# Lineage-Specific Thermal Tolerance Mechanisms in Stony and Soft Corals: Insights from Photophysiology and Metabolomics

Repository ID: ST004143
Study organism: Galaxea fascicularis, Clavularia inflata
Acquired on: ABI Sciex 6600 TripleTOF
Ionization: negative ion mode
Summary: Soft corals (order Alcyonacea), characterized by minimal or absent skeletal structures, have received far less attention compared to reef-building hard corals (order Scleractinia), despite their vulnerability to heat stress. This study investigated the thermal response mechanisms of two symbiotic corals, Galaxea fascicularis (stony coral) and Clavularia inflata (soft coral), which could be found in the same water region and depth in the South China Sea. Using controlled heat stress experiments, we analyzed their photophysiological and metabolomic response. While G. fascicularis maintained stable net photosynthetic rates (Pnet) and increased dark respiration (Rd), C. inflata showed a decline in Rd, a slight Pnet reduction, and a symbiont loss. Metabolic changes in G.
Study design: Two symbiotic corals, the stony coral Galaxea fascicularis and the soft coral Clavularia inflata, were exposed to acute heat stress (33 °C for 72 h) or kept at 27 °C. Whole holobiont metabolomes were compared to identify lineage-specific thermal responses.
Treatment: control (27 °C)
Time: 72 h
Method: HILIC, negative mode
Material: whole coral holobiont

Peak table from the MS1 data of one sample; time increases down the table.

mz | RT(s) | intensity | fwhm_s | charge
932.541 | 118 | 1.3e4 | 28 | -
800.570 | 118 | 1.2e4 | 7 | -
832.582 | 118 | 1.2e4 | 10 | -
798.557 | 118 | 9.1e3 | 8 | 1
483.268 | 118 | 8.8e3 | 14 | -
801.556 | 118 | 7.0e3 | 5 | -
323.017 | 118 | 4.6e3 | 11 | -
242.175 | 118 | 4.1e3 | 5 | -
934.557 | 118 | 3.7e3 | 12 | -
794.552 | 118 | 3.6e3 | 8 | -
969.565 | 118 | 3.1e3 | 6 | -
347.094 | 118 | 3.0e3 | 21 | -
397.183 | 118 | 2.9e3 | 28 | -
199.169 | 118 | 2.7e3 | 37 | -
968.523 | 118 | 2.5e3 | 6 | -
936.579 | 118 | 2.4e3 | 5 | -
394.293 | 119 | 3.1e4 | 8 | 1
667.201 | 119 | 2.3e4 | 23 | 1
814.560 | 119 | 2.0e4 | 12 | -
587.339 | 119 | 3.9e3 | 5 | -
397.124 | 119 | 2.8e3 | 16 | -
258.060 | 119 | 2.5e3 | 9 | -
374.072 | 119 | 2.3e3 | 5 | -
617.353 | 119 | 3.6e4 | 10 | 1
992.560 | 119 | 1.1e4 | 28 | 1
739.427 | 119 | 6.3e3 | 8 | -
839.542 | 119 | 3.4e3 | 6 | -
339.118 | 119 | 2.6e3 | 12 | -
788.503 | 119 | 2.3e3 | 3 | -
280.077 | 120 | 1.5e4 | 21 | -
804.600 | 120 | 1.3e4 | 6 | 1
76.970 | 120 | 1.2e4 | 21 | -
267.123 | 120 | 1.1e4 | 13 | -
605.352 | 120 | 1.0e4 | 18 | 1
237.037 | 120 | 1.0e4 | 9 | -
607.179 | 120 | 1.0e4 | 15 | -
818.580 | 120 | 9.4e3 | 5 | -
167.020 | 120 | 6.0e3 | 21 | -
791.542 | 120 | 4.0e3 | 6 | -
772.508 | 120 | 3.9e3 | 4 | -
567.136 | 120 | 3.5e3 | 10 | -
233.023 | 120 | 3.2e3 | 13 | -
121.029 | 120 | 3.1e3 | 26 | -
284.266 | 120 | 3.0e3 | 22 | -
590.314 | 120 | 3.0e3 | 3 | -
845.600 | 120 | 2.8e3 | 4 | -
699.362 | 120 | 2.8e3 | 7 | -
359.086 | 120 | 2.5e3 | 17 | -
605.261 | 120 | 2.5e3 | 6 | -
96.976 | 120 | 2.5e3 | 11 | -
515.129 | 120 | 2.4e3 | 13 | -
678.351 | 121 | 8.9e3 | 4 | 1
343.221 | 121 | 8.1e3 | 11 | -
491.322 | 121 | 6.8e3 | 7 | -
817.563 | 121 | 6.3e3 | 4 | -
806.578 | 121 | 5.0e3 | 6 | 1
793.537 | 121 | 3.4e3 | 9 | -
808.588 | 121 | 3.2e3 | 6 | -
305.071 | 121 | 2.3e3 | 5 | -
153.066 | 121 | 1.4e4 | 12 | -
525.269 | 121 | 1.4e4 | 14 | 1
337.100 | 121 | 6.6e3 | 19 | -
792.247 | 121 | 4.0e3 | 7 | 1
294.133 | 121 | 3.6e3 | 10 | -
316.062 | 121 | 2.9e3 | 4 | -
350.055 | 121 | 2.6e3 | 8 | -
910.559 | 121 | 2.5e3 | 5 | -
331.102 | 121 | 2.4e3 | 8 | -
430.126 | 121 | 2.3e3 | 4 | -
411.237 | 121 | 2.2e3 | 24 | -
279.064 | 122 | 4.1e4 | 27 | -
79.957 | 122 | 2.6e4 | 24 | -
342.118 | 122 | 2.3e4 | 37 | -
527.206 | 122 | 1.5e4 | 7 | 1
255.047 | 122 | 1.5e4 | 16 | -
126.055 | 122 | 1.1e4 | 12 | -
328.097 | 122 | 8.5e3 | 7 | -
485.173 | 122 | 8.4e3 | 16 | 1
267.994 | 122 | 7.4e3 | 9 | -
281.070 | 122 | 6.0e3 | 9 | -
558.136 | 122 | 5.8e3 | 8 | -
299.069 | 122 | 5.7e3 | 7 | -
608.181 | 122 | 5.2e3 | 14 | 1
579.254 | 122 | 4.7e3 | 7 | -
379.245 | 122 | 4.5e3 | 22 | -
513.132 | 122 | 3.3e3 | 10 | -
578.324 | 122 | 2.9e3 | 8 | -
165.091 | 122 | 2.9e3 | 26 | -
305.174 | 122 | 2.8e3 | 15 | -
453.095 | 122 | 2.8e3 | 4 | -
484.135 | 122 | 2.7e3 | 8 | -
744.477 | 122 | 2.6e3 | 4 | -
416.056 | 122 | 2.5e3 | 6 | -
492.306 | 123 | 3.4e4 | 8 | 1
450.295 | 123 | 7.3e3 | 6 | -
326.080 | 123 | 7.1e3 | 8 | 1
764.351 | 123 | 6.0e3 | 4 | 1
202.032 | 123 | 4.2e3 | 13 | -
531.150 | 123 | 3.7e3 | 18 | 1
545.160 | 123 | 2.7e3 | 8 | -
177.070 | 123 | 2.3e3 | 8 | -
132.081 | 123 | 1.5e4 | 8 | -
176.070 | 123 | 1.3e4 | 9 | -
650.320 | 123 | 1.1e4 | 5 | 1
235.002 | 123 | 7.4e3 | 9 | -
528.266 | 123 | 4.0e3 | 6 | -
278.005 | 123 | 2.5e3 | 8 | -
345.020 | 124 | 4.0e4 | 8 | 1
637.324 | 124 | 1.5e4 | 9 | 1
685.488 | 124 | 8.5e3 | 6 | 1
366.041 | 124 | 8.2e3 | 9 | -
577.319 | 124 | 7.7e3 | 12 | -
240.017 | 124 | 6.8e3 | 16 | -
490.290 | 124 | 6.6e3 | 8 | -
436.097 | 124 | 5.5e3 | 18 | -
969.524 | 124 | 5.4e3 | 9 | -
372.102 | 124 | 4.1e3 | 5 | -
482.143 | 124 | 4.0e3 | 10 | -
221.061 | 124 | 3.5e3 | 7 | -
438.153 | 124 | 3.4e3 | 15 | -
300.133 | 124 | 3.3e3 | 10 | -
971.537 | 124 | 2.9e3 | 5 | -
364.034 | 124 | 2.7e3 | 7 | -
254.010 | 124 | 2.3e3 | 5 | -
470.104 | 124 | 2.3e3 | 10 | -
446.106 | 124 | 2.2e3 | 8 | -
157.991 | 125 | 2.5e4 | 9 | -
530.142 | 125 | 1.2e4 | 22 | 1
174.003 | 125 | 8.9e3 | 9 | -
232.027 | 125 | 8.1e3 | 9 | -
816.538 | 125 | 5.7e3 | 5 | -
347.182 | 125 | 4.5e3 | 20 | -
428.056 | 125 | 4.5e3 | 8 | -
518.033 | 125 | 3.8e3 | 5 | -
861.601 | 125 | 3.6e3 | 7 | -
516.141 | 125 | 3.4e3 | 11 | -
143.106 | 125 | 3.2e3 | 38 | -
340.096 | 125 | 3.0e3 | 7 | -
703.164 | 125 | 2.7e3 | 10 | -
207.983 | 125 | 2.7e3 | 6 | -
236.992 | 125 | 2.6e3 | 10 | -
254.074 | 125 | 2.8e3 | 12 | -
694.525 | 126 | 1.7e4 | 5 | 1
239.063 | 126 | 4.9e3 | 64 | -
585.288 | 126 | 3.6e3 | 9 | -
1069.551 | 127 | 4.5e4 | 8 | 1
1018.574 | 127 | 6.4e3 | 5 | -
219.174 | 127 | 4.8e3 | 92 | -
999.559 | 127 | 4.2e3 | 10 | -
587.305 | 127 | 3.1e3 | 3 | -
173.008 | 127 | 1.3e4 | 10 | -
923.555 | 127 | 9.5e3 | 11 | 1
728.294 | 127 | 8.1e3 | 9 | 1
312.068 | 127 | 6.7e3 | 10 | -
895.523 | 127 | 6.1e3 | 9 | 1
833.571 | 127 | 6.0e3 | 5 | -
330.082 | 127 | 5.5e3 | 11 | -
465.279 | 127 | 5.2e3 | 6 | -
692.508 | 127 | 4.5e3 | 3 | -
288.122 | 127 | 4.4e3 | 15 | -
447.106 | 127 | 4.2e3 | 8 | -
372.106 | 127 | 4.0e3 | 7 | -
528.274 | 127 | 3.8e3 | 7 | -
794.563 | 127 | 3.5e3 | 6 | -
847.559 | 127 | 3.4e3 | 3 | -
811.499 | 127 | 3.3e3 | 3 | -
262.039 | 127 | 3.0e3 | 10 | -
1009.586 | 127 | 2.5e3 | 5 | -
471.158 | 127 | 2.5e3 | 20 | -
427.106 | 127 | 2.4e3 | 10 | -
590.274 | 127 | 2.4e3 | 4 | -
623.357 | 127 | 2.3e3 | 7 | -
560.302 | 127 | 2.2e3 | 10 | -
498.117 | 128 | 7.1e3 | 6 | -
271.175 | 128 | 6.8e3 | 4 | -
787.495 | 128 | 3.7e3 | 5 | 1
939.578 | 128 | 2.5e3 | 4 | -
307.153 | 128 | 2.4e3 | 3 | -
635.363 | 129 | 1.9e4 | 5 | 1
266.149 | 129 | 1.5e4 | 59 | -
462.295 | 129 | 1.4e4 | 31 | -
237.033 | 129 | 5.2e3 | 9 | -
267.145 | 129 | 4.0e3 | 8 | -
627.283 | 129 | 3.7e3 | 7 | -
377.231 | 129 | 1.6e4 | 13 | 1
834.576 | 129 | 2.9e3 | 7 | -
165.055 | 130 | 1.5e4 | 10 | -
791.560 | 130 | 1.2e4 | 6 | 1
147.044 | 130 | 4.0e3 | 9 | -
627.279 | 130 | 2.9e3 | 9 | -
375.109 | 130 | 2.8e3 | 7 | -
1043.540 | 131 | 1.7e4 | 5 | 1
390.153 | 131 | 1.5e4 | 9 | 1
763.538 | 131 | 8.9e3 | 7 | -
604.258 | 131 | 5.8e3 | 9 | -
969.539 | 131 | 5.0e3 | 5 | -
983.567 | 131 | 4.9e3 | 5 | 1
580.379 | 131 | 4.4e3 | 5 | -
815.302 | 131 | 3.2e3 | 5 | -
633.349 | 131 | 2.6e3 | 7 | -
